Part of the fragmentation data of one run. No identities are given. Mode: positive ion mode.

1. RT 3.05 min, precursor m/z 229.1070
strong (over 20%): 100.022, 108.108, 69.044, 114.031, 54.937, 115.088, 88.082. medium (5 to 20%): 109.084, 83.104, 95.115, 150.980, 72.989, 56.994, 142.057, 122.990, 97.018, 104.972. weak (up to 5%): 67.030, 110.890, 98.979, 101.006, 140.939, 89.064, 169.112, 125.058, 183.101, 118.978.

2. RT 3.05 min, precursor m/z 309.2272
strong (over 20%): 239.043, 221.048, 225.057, 73.067. medium (5 to 20%): 91.054, 57.000. weak (up to 5%): 293.212, 71.062, 69.088, 223.196.

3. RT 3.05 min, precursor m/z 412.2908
strong (over 20%): 100.089, 58.983, 57.030, 87.047, 304.136, 356.233, 174.927, 328.197, 231.026, 327.347. medium (5 to 20%): 369.054, 370.182, 234.140, 87.967, 326.827, 365.989, 71.046, 210.157, 254.082, 173.797, 198.082, 248.127, 178.937, 285.188, 315.865, 129.107, 238.145, 341.230.

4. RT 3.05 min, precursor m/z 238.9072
strong (over 20%): 221.068, 91.045, 44.917, 89.031, 73.051, 105.034, 123.136. medium (5 to 20%): 133.090, 95.074, 109.031, 149.071, 193.226, 58.974, 121.013, 135.066, 162.992, 175.031, 119.007, 54.940, 165.193, 80.979, 137.110, 222.050, 71.011, 66.898, 97.110, 184.957. weak (up to 5%): 106.958.

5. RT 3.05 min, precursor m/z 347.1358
strong (over 20%): 107.939, 329.315, 56.909, 99.098, 225.037, 273.142, 108.999, 291.082, 81.012, 149.093, 287.072, 164.865, 237.110, 258.206, 87.039, 224.035, 189.136, 266.896, 221.055, 113.087, 229.279, 71.078, 95.022, 68.993, 289.825, 105.052, 137.829, 262.782.

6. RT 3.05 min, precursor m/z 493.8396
strong (over 20%): 253.138, 419.779, 397.835, 408.923, 357.942, 371.916, 134.887, 376.018, 257.933, 401.094, 395.801, 466.134, 476.554, 340.057, 380.429, 379.993, 312.114, 373.963, 231.760, 221.086, 426.229, 323.079, 403.020, 462.075, 172.830, 402.083, 333.406, 261.810.

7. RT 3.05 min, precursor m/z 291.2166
strong (over 20%): 101.077. medium (5 to 20%): 148.933, 56.944, 177.070, 123.098, 237.067, 275.258, 109.014, 151.047, 202.005, 107.039, 218.930, 58.910, 95.021, 247.267, 152.962, 274.949, 81.010, 119.107, 143.017, 96.985, 69.000, 86.883, 131.000, 111.072, 145.180. weak (up to 5%): 139.047, 224.969.

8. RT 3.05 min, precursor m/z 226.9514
strong (over 20%): 54.942, 83.060, 72.989. medium (5 to 20%): 209.191, 121.089, 123.102, 107.069, 95.065, 109.029, 69.003. weak (up to 5%): 56.955, 135.045, 91.052, 111.022, 181.079, 149.015, 153.002, 81.017.

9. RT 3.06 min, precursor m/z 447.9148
strong (over 20%): 99.079, 362.057, 208.928, 321.063, 318.748, 72.985, 360.211, 360.913, 211.030, 150.005, 91.042, 149.059, 100.055, 361.399, 343.927. medium (5 to 20%): 346.320, 226.120, 167.868, 228.211, 328.008, 379.754, 300.711, 367.136, 75.079, 118.900, 409.969, 333.928, 222.874.

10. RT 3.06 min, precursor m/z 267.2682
strong (over 20%): 56.956, 249.106, 95.122, 97.110, 85.006, 98.950, 123.016, 135.146, 151.030, 148.959, 244.086, 111.122, 83.077, 120.959, 70.972, 213.096, 81.045, 221.148, 137.040, 161.013, 179.098, 165.047, 107.023, 207.137, 226.078, 146.989, 132.995, 131.006.

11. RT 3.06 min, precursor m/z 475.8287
strong (over 20%): 369.135, 299.014, 225.152, 239.060, 221.012, 295.164, 149.038, 166.958. medium (5 to 20%): 280.970, 226.914, 90.970, 73.055, 313.008, 355.086, 285.040, 313.391. weak (up to 5%): 229.154, 223.004, 235.163, 440.935.

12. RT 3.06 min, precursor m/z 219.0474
strong (over 20%): 73.054, 91.124, 95.008. medium (5 to 20%): 143.037, 104.965, 161.125, 137.081, 74.968, 57.015. weak (up to 5%): 76.980, 175.111, 121.158, 123.005, 207.070, 179.027.

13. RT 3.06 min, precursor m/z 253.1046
strong (over 20%): 197.083, 141.034, 99.111, 179.099, 57.053, 97.023, 109.027, 122.950, 95.019, 80.952, 235.124, 107.056, 69.015, 151.030. medium (5 to 20%): 146.996, 85.107, 71.062, 135.025, 83.090, 225.165, 211.079, 137.040, 55.005, 193.210, 59.006, 104.985, 113.011, 165.051.

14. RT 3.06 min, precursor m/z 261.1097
strong (over 20%): 261.106, 219.021, 243.175, 233.177, 107.078, 154.956, 148.960. medium (5 to 20%): 146.968, 111.012, 201.158, 123.114, 71.021, 230.800, 162.987, 205.171, 85.908, 84.024, 136.847, 44.907, 158.857, 117.028, 95.076, 87.105, 183.050, 171.944, 56.949, 215.852, 218.066.

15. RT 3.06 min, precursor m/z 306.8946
strong (over 20%): 121.018, 213.041, 90.932. medium (5 to 20%): 99.033, 289.015, 56.963, 247.120, 261.238. weak (up to 5%): 229.886, 271.108, 193.075, 163.004, 123.017, 133.092, 58.899, 148.946, 99.950, 248.922, 109.122, 235.197, 141.158, 209.086, 278.762, 57.942, 272.306.

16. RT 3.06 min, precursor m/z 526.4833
strong (over 20%): 99.973, 309.159, 285.153. medium (5 to 20%): 509.826, 507.586, 82.921, 482.028, 139.868, 147.164, 274.097, 385.379, 360.927, 478.682, 84.023, 184.135, 306.871, 481.291, 508.206, 509.221, 107.056, 493.599, 96.945, 484.557, 319.154, 130.938, 117.139, 375.776, 439.460.

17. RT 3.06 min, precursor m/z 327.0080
strong (over 20%): 239.070, 221.098, 98.993, 225.203, 224.878. medium (5 to 20%): 72.915, 90.935, 111.141, 152.849, 57.042, 142.141, 251.065, 234.021, 310.149, 95.968, 70.918. weak (up to 5%): 226.994, 174.863, 246.905, 222.993, 275.115, 87.984, 71.949, 84.056, 229.159, 252.115, 125.100, 153.946.

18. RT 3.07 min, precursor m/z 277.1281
strong (over 20%): 235.179, 157.011, 56.940, 221.159. medium (5 to 20%): 171.080, 158.979, 183.120, 160.964, 123.052, 132.973, 137.143, 95.043, 259.169, 151.041, 179.095, 234.815, 176.974, 105.074, 107.032, 131.113, 129.077, 147.105, 99.059, 108.965, 149.075, 120.971, 203.196, 111.008.

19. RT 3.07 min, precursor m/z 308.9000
strong (over 20%): 58.957, 123.123. medium (5 to 20%): 56.919, 290.970, 91.007, 245.168. weak (up to 5%): 184.916, 117.109, 135.148, 231.117, 80.976, 95.074, 250.141, 240.959, 213.089.

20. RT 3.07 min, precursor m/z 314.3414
strong (over 20%): 91.029, 92.035, 225.064, 148.935, 54.920, 149.997, 80.960. medium (5 to 20%): 57.037, 99.048, 225.935.

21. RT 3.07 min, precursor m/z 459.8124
strong (over 20%): 225.100, 166.962, 239.078, 225.984, 299.039, 300.150, 148.989, 221.087, 222.085, 240.148, 227.886, 72.952, 224.744, 150.174, 439.781, 374.727. medium (5 to 20%): 167.871, 299.702, 281.095, 323.755, 272.027, 100.106, 304.676, 370.952, 239.763, 90.996, 296.024, 350.893.

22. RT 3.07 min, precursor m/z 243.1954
strong (over 20%): 54.928, 113.032, 56.944, 225.156, 81.015, 123.087, 187.009, 161.048, 183.217, 172.890, 121.018, 202.073, 95.070, 69.024, 200.966, 101.970, 99.015, 96.946, 226.108. medium (5 to 20%): 198.978, 148.993, 165.087, 84.033, 70.936, 155.038, 151.043, 83.084, 197.082.

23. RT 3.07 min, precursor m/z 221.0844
strong (over 20%): 149.028. medium (5 to 20%): 91.042, 72.970, 74.981, 208.975, 177.187, 93.084. weak (up to 5%): 205.028, 44.900, 95.040, 107.117, 121.119, 56.987, 134.965, 74.043.

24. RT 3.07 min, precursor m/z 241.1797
strong (over 20%): 223.049, 56.925, 54.994, 213.004, 97.111, 196.964, 68.986, 105.077, 156.986, 95.068, 185.163, 114.099, 121.052, 83.023, 194.914, 153.094, 110.965, 100.106, 215.025, 123.146, 139.041, 137.075, 125.106, 85.966. medium (5 to 20%): 181.027, 199.195, 159.075, 135.004.

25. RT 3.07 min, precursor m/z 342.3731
strong (over 20%): 99.057, 56.932, 100.098, 70.949, 91.116, 72.958, 97.078, 84.930, 289.278. medium (5 to 20%): 125.051, 85.980, 324.229, 201.067, 83.056, 187.060, 54.993, 286.119, 143.155, 325.791, 300.284, 171.134, 116.068, 279.192, 254.308, 136.837, 185.056, 74.008, 264.895.

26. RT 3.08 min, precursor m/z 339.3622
strong (over 20%): 56.929, 71.096, 97.125, 83.060, 68.979, 122.996, 209.092, 257.155, 151.038. medium (5 to 20%): 163.142, 137.125, 303.049, 135.037, 87.037, 153.027, 168.978, 226.160, 237.168, 100.069, 182.148, 101.035, 130.869, 207.237, 104.968, 210.238, 229.112, 247.311, 195.079.

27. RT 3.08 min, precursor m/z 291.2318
strong (over 20%): 121.070, 197.024, 56.903, 273.132. medium (5 to 20%): 255.286, 123.041, 104.935, 71.098, 97.125, 245.141, 175.054, 263.016, 59.007, 137.044, 83.112, 178.982, 119.138, 161.163, 54.939, 213.182, 230.847, 111.066, 135.042, 244.797, 173.049, 144.959, 181.795, 220.101.

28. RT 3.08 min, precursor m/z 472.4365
strong (over 20%): 230.952, 401.312, 398.191, 85.934, 383.005, 252.860, 127.082, 454.352, 157.081, 266.939, 87.989, 65.061, 148.046, 331.243, 437.220, 151.096, 217.101, 208.926, 419.365, 326.037, 416.432, 177.147, 216.093, 344.831, 421.988, 455.327, 165.154, 426.957.

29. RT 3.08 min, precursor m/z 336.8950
strong (over 20%): 308.773, 87.021, 58.959, 158.921, 120.843, 91.012, 184.858, 208.035, 219.208, 290.797, 193.067. medium (5 to 20%): 220.860, 85.111, 246.772, 249.101, 245.187, 257.129, 279.191, 98.952, 268.699, 326.817, 319.242, 161.126, 134.955, 153.824, 227.080, 175.078, 237.195.

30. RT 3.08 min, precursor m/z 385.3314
strong (over 20%): 225.003, 239.073, 221.076, 99.102, 149.085, 299.001. medium (5 to 20%): 90.966, 166.997, 73.048, 227.006, 294.975, 243.956, 159.974, 295.282. weak (up to 5%): 281.239, 313.224, 283.057.

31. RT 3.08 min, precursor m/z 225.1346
strong (over 20%): 54.937, 81.073, 104.982. medium (5 to 20%): 79.025, 146.979. weak (up to 5%): 95.097, 68.995, 197.099, 109.061, 57.008, 52.953.

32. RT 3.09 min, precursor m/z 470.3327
strong (over 20%): 87.112, 197.028, 58.966, 115.098, 329.129, 435.459, 142.184, 163.996, 272.141, 88.890, 99.919, 213.118, 250.974, 334.220, 158.835, 117.017, 283.072, 228.940, 453.327, 142.843, 191.106, 396.309, 170.996, 399.108, 312.171, 55.062, 208.252, 354.429.

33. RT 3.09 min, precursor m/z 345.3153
strong (over 20%): 221.972, 204.030. medium (5 to 20%): 327.114, 273.168, 56.977, 109.062, 78.953, 232.907, 257.024, 229.048, 110.926, 95.036, 289.158, 327.734, 81.052, 101.080, 184.173, 105.012, 309.206, 267.179. weak (up to 5%): 190.896, 260.962, 135.156, 213.122, 83.005, 72.057, 85.024, 203.041.

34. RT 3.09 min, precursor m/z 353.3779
strong (over 20%): 99.133, 335.194, 83.087, 111.105, 100.990, 85.064, 69.067, 99.894. medium (5 to 20%): 141.016, 162.988, 227.165, 70.925, 219.048, 237.211, 293.010, 133.114, 54.938, 223.104, 285.135, 290.157, 81.057, 191.158, 167.129, 317.304, 251.863, 246.147, 220.960, 168.920.

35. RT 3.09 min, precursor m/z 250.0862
strong (over 20%): 59.011, 149.037, 98.972. medium (5 to 20%): 56.943, 95.053, 120.112, 232.908, 153.055, 191.186. weak (up to 5%): 227.983, 233.246, 97.058, 175.025, 163.076, 81.055.

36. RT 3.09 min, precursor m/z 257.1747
strong (over 20%): 108.025, 56.993, 136.011, 142.052, 70.959, 54.982, 122.087, 69.014, 85.021, 95.113, 168.985, 123.145, 239.087, 198.889, 82.988, 133.150. medium (5 to 20%): 99.041, 113.123, 120.964, 158.929, 109.141, 140.914, 143.094, 171.065, 104.893, 110.878, 144.944, 86.068.

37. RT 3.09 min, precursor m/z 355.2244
strong (over 20%): 284.991, 91.061, 73.049. medium (5 to 20%): 268.986, 57.016.

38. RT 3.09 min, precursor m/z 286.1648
strong (over 20%): 218.987, 163.037, 56.941, 144.990, 160.826, 152.985, 201.147, 98.932, 269.825, 233.004, 245.070, 268.233. medium (5 to 20%): 123.145, 262.973, 216.953, 269.292, 198.121, 68.957, 110.984, 226.067, 42.935, 108.890, 81.030, 70.975, 151.009, 85.089, 270.155, 250.040.

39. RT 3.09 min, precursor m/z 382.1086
strong (over 20%): 240.977, 163.956, 115.092, 58.944. medium (5 to 20%): 336.039, 207.154, 164.803, 312.128, 100.976, 213.126, 256.060, 292.092, 313.811, 107.946, 327.976, 72.955, 153.807, 230.043, 90.969, 267.086, 173.143, 322.044, 241.778, 209.214, 136.098, 299.237, 88.047, 295.849.

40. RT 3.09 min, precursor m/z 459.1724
strong (over 20%): 358.998, 429.097. medium (5 to 20%): 340.975, 149.063, 73.037, 90.994, 167.014. weak (up to 5%): 445.153, 225.010.

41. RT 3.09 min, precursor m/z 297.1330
strong (over 20%): 227.025, 225.021, 90.898, 73.026, 57.028, 54.944, 282.979, 280.973. medium (5 to 20%): 226.030, 229.034, 80.969, 71.030, 93.104, 97.103, 83.052, 68.923, 279.148, 135.153, 85.088, 74.925, 233.172. weak (up to 5%): 210.957, 92.055, 74.000, 223.088, 265.165, 121.132, 105.027.

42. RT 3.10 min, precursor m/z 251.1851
strong (over 20%): 59.009, 235.101, 196.101, 60.001, 101.018, 149.953, 228.870, 56.953. medium (5 to 20%): 121.154, 193.168, 99.003, 151.048, 95.048, 234.238, 119.960, 58.004, 139.970, 192.001, 231.084, 224.253, 153.947, 179.085, 163.002, 207.177, 81.023, 148.812, 149.130, 86.089.

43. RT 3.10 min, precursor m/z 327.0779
strong (over 20%): 238.990, 221.065, 224.988, 98.944. medium (5 to 20%): 233.105, 227.029, 72.945, 233.938, 94.977, 56.910, 252.035. weak (up to 5%): 229.069, 152.987, 90.949, 174.929, 287.029, 84.888, 238.028, 169.819, 253.938, 291.915.

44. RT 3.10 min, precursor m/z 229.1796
strong (over 20%): 99.990, 108.041. medium (5 to 20%): 69.001, 114.071, 54.990, 151.012, 114.981, 83.024. weak (up to 5%): 101.060, 95.042, 109.102, 57.023, 123.093, 111.068, 97.050, 93.014.

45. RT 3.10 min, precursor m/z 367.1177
strong (over 20%): 243.971, 59.032, 349.193, 226.274. medium (5 to 20%): 225.904, 56.909, 121.017, 81.013, 184.893, 259.033, 125.000, 83.042, 296.893, 146.868, 183.078, 84.980, 165.154, 69.042, 257.240, 203.850, 338.931, 266.874, 115.112, 227.054, 84.073, 307.259, 85.920, 109.048.

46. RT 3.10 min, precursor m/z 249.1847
strong (over 20%): 232.002, 204.030, 78.980, 161.135, 101.053, 205.911, 162.118, 105.039, 90.975, 119.082, 71.071, 56.990, 80.942, 70.026, 125.023, 227.257, 194.187, 57.891, 109.064, 126.922, 221.175, 222.055, 98.960. medium (5 to 20%): 93.991, 134.993, 95.031, 82.908, 133.066.

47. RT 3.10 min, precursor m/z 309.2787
strong (over 20%): 58.951, 57.020. medium (5 to 20%): 123.046, 117.044, 291.116. weak (up to 5%): 125.000, 97.058, 68.923.

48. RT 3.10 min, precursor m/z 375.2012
strong (over 20%): 98.961, 90.997, 357.399, 135.073. medium (5 to 20%): 243.309, 74.916, 154.987, 329.181, 139.098, 287.001, 109.146, 152.990, 189.239, 203.146, 305.278, 108.115, 93.093, 268.967, 331.347, 321.345, 253.726, 137.071, 244.889, 216.082, 107.110, 300.937, 242.932, 273.254.

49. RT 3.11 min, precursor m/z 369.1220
strong (over 20%): 285.964, 129.030, 111.041, 90.947, 72.950, 100.975, 284.980, 147.017, 112.095, 130.023, 355.960, 301.818, 71.096, 168.108, 57.012, 74.063. medium (5 to 20%): 356.276, 149.148, 101.993, 92.078, 167.039, 149.943, 150.897, 269.043, 270.219, 302.203, 113.134, 168.994.

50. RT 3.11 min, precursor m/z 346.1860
strong (over 20%): 108.045, 98.954, 317.968, 253.258, 199.190, 257.149, 184.960, 328.064, 222.023. medium (5 to 20%): 94.989, 54.893, 105.029, 293.110, 195.247, 245.973, 200.060, 275.099, 139.064, 328.914, 197.150, 110.933, 86.915, 212.815, 164.157, 137.155, 143.921, 250.829, 160.978.

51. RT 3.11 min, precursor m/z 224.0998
strong (over 20%): 149.891, 148.893, 99.996, 93.073. medium (5 to 20%): 73.078, 155.910, 91.032, 178.022, 164.012, 58.942, 92.019, 75.024, 156.910, 165.176, 167.891, 192.153, 154.105, 209.952, 146.121, 73.988, 95.063, 99.037, 57.925, 135.002, 56.996, 171.111, 204.057, 96.068.

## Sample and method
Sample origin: Homo sapiens
MS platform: Orbitrap Eclipse
Sample: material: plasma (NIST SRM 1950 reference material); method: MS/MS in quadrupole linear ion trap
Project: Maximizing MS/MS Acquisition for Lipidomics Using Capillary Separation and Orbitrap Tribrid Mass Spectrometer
